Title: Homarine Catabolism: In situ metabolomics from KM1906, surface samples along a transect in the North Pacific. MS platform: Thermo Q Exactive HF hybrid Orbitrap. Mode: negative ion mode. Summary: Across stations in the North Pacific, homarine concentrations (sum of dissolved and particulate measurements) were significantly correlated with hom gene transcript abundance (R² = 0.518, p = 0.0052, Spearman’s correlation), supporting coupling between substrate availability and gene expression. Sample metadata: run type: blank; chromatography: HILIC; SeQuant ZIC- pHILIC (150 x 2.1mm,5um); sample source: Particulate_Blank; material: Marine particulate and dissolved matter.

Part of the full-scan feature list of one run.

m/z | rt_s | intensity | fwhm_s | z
61.987 | 5 | 2.8e7 | 5 | -
85.998 | 5 | 1.8e7 | 3 | -
96.959 | 5 | 6.7e6 | 3 | -
80.964 | 5 | 3.3e6 | 5 | -
85.028 | 5 | 1.3e6 | 4 | -
116.927 | 5 | 1.0e6 | 45 | -
134.894 | 5 | 5.9e5 | 3 | -
91.021 | 10 | 4.2e5 | 128 | -
211.912 | 12 | 4.3e5 | 11 | -
214.080 | 13 | 9.4e5 | 12 | 1
141.000 | 13 | 4.7e5 | 29 | -
215.074 | 14 | 1.0e6 | 30 | -
235.953 | 14 | 4.6e5 | 101 | -
137.940 | 15 | 8.3e5 | 10 | 1
106.040 | 17 | 3.2e6 | 4 | -
107.035 | 17 | 7.6e5 | 4 | -
132.056 | 17 | 5.9e5 | 8 | -
80.964 | 19 | 9.5e5 | 16 | -
95.979 | 20 | 7.7e5 | 17 | -
214.080 | 20 | 7.0e5 | 33 | -
194.905 | 22 | 6.5e5 | 78 | -
137.940 | 27 | 7.9e5 | 10 | -
106.040 | 31 | 1.8e6 | 4 | -
83.024 | 31 | 9.0e5 | 4 | -
107.035 | 31 | 4.1e5 | 5 | -
95.979 | 35 | 8.1e5 | 15 | -
61.987 | 36 | 4.3e6 | 17 | -
137.940 | 44 | 8.9e5 | 60 | -
166.054 | 46 | 1.6e6 | 52 | -
96.976 | 51 | 5.7e5 | 32 | -
80.964 | 53 | 7.8e5 | 32 | -
106.040 | 54 | 1.9e6 | 9 | -
109.040 | 54 | 4.2e5 | 8 | -
96.959 | 58 | 1.0e6 | 79 | -
61.987 | 63 | 3.7e6 | 8 | -
166.054 | 66 | 1.6e6 | 37 | -
95.979 | 66 | 8.3e5 | 9 | -
95.979 | 72 | 8.1e5 | 4 | -
61.987 | 78 | 3.7e6 | 23 | -
80.964 | 79 | 8.5e5 | 34 | -
